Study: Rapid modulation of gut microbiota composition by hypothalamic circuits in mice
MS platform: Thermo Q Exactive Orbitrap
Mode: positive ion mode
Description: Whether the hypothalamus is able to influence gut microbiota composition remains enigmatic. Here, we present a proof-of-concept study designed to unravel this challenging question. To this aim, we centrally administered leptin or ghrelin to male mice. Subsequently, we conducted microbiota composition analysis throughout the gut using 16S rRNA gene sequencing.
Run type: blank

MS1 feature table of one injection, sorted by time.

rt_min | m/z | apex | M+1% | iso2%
0.16 | 60.0447 | 3.1e5 | - | -
0.16 | 67.0418 | 2.2e5 | - | -
0.27 | 96.0637 | 4.5e5 | - | -
0.27 | 60.0810 | 3.1e5 | - | -
0.32 | 154.0608 | 2.6e4 | - | -
0.32 | 137.0505 | 2.3e4 | - | -
0.32 | 254.1595 | 1.7e4 | - | -
0.32 | 174.1238 | 1.5e4 | - | -
0.38 | 88.0756 | 4.4e5 | - | -
0.43 | 123.0552 | 5.0e5 | - | -
0.43 | 79.9898 | 4.2e5 | - | -
0.43 | 96.0637 | 4.0e5 | - | -
0.43 | 60.0447 | 3.7e5 | - | -
0.43 | 61.0399 | 2.3e5 | - | -
0.43 | 212.0950 | 5.3e4 | - | -
0.43 | 95.0562 | 4.3e4 | - | -
0.43 | 210.1236 | 3.3e4 | - | -
0.43 | 390.2998 | 3.0e4 | - | -
0.43 | 175.1077 | 3.0e4 | - | -
0.43 | 157.1335 | 2.3e4 | - | -
0.43 | 228.1283 | 2.0e4 | - | -
0.43 | 157.1699 | 2.0e4 | - | -
0.43 | 282.1004 | 1.9e4 | - | -
0.43 | 212.1028 | 1.8e4 | - | -
0.43 | 79.0304 | 1.6e4 | - | -
0.43 | 83.0746 | 1.5e4 | - | -
0.49 | 83.0579 | 4.6e5 | - | -
0.49 | 148.9933 | 1.9e5 | - | -
0.49 | 81.0248 | 4.4e4 | - | -
0.49 | 164.9673 | 2.1e4 | - | -
0.49 | 521.3356 | 2.1e4 | - | -
0.49 | 338.0496 | 2.1e4 | - | -
0.49 | 137.0514 | 2.0e4 | - | -
0.49 | 503.5008 | 1.9e4 | - | -
0.49 | 139.1230 | 1.5e4 | - | -
0.49 | 308.2941 | 1.5e4 | - | -
0.54 | 134.1061 | 1.8e4 | - | -
0.60 | 112.0392 | 1.9e4 | - | -
0.65 | 173.0045 | 1.9e4 | - | -
0.70 | 76.0393 | 4.2e5 | - | -
0.70 | 163.0613 | 1.4e4 | - | -
0.76 | 94.0525 | 4.0e5 | 14 | -
0.76 | 82.0526 | 7.8e4 | - | -
0.81 | 95.0634 | 5.1e4 | - | -
0.81 | 212.1391 | 2.1e4 | - | -
0.92 | 267.1716 | 3.0e5 | - | -
0.92 | 97.0645 | 1.5e5 | - | -
0.92 | 133.1008 | 1.3e5 | - | -
0.92 | 105.0698 | 1.1e5 | - | -
0.92 | 310.3100 | 8.9e4 | - | -
0.92 | 158.1539 | 4.6e4 | - | -
0.98 | 251.1850 | 4.1e5 | - | -
0.98 | 200.1644 | 3.4e5 | - | -
0.98 | 280.1540 | 2.3e5 | - | -
0.98 | 214.1801 | 2.0e5 | - | -
0.98 | 210.1125 | 1.7e5 | - | -
0.98 | 262.1435 | 1.6e5 | - | -
0.98 | 252.1591 | 1.5e5 | - | -
0.98 | 196.0968 | 1.3e5 | - | -
0.98 | 240.1439 | 1.1e5 | - | -
0.98 | 270.1696 | 1.0e5 | - | -
0.98 | 256.1540 | 9.9e4 | - | -
0.98 | 172.1331 | 7.9e4 | - | -
0.98 | 250.1435 | 7.6e4 | - | -
0.98 | 222.1340 | 7.4e4 | - | -
1.03 | 182.9851 | 4.5e5 | - | -
1.03 | 432.2799 | 4.1e5 | 16 | -
1.03 | 242.1384 | 4.0e5 | - | -
1.03 | 388.2537 | 4.0e5 | 13 | -
1.03 | 194.1175 | 3.8e5 | - | -
1.03 | 196.1330 | 3.6e5 | - | -
1.03 | 67.0418 | 3.5e5 | - | -
1.03 | 154.0861 | 3.5e5 | - | -
1.03 | 83.0404 | 3.4e5 | - | -
1.03 | 61.0399 | 3.3e5 | - | -
1.03 | 186.1124 | 3.1e5 | - | -
1.03 | 141.1134 | 3.0e5 | - | -
1.03 | 126.0913 | 2.9e5 | - | -
1.03 | 165.1121 | 2.5e5 | - | -
1.03 | 476.3061 | 2.2e5 | - | -
1.03 | 244.1330 | 2.2e5 | - | -
1.03 | 226.1646 | 2.1e5 | - | -
1.03 | 182.1387 | 2.0e5 | - | -
1.03 | 110.0201 | 2.0e5 | - | -
1.03 | 83.0804 | 1.9e5 | - | -
1.03 | 236.1643 | 1.8e5 | - | -
1.03 | 298.1646 | 1.7e5 | - | -
1.03 | 520.3325 | 1.7e5 | - | -
1.03 | 144.0655 | 1.7e5 | - | -
1.03 | 283.1744 | 1.6e5 | - | -
1.03 | 282.1696 | 1.3e5 | - | -
1.03 | 101.0709 | 1.3e5 | - | -
1.03 | 142.0863 | 1.2e5 | - | -
1.03 | 222.1124 | 1.2e5 | - | -
1.03 | 110.0600 | 1.2e5 | - | -
1.03 | 83.0655 | 1.1e5 | - | -
1.03 | 218.1173 | 1.0e5 | - | -
1.03 | 83.0673 | 1.0e5 | - | -
1.03 | 83.0524 | 1.0e5 | - | -
1.03 | 203.1389 | 9.9e4 | - | -
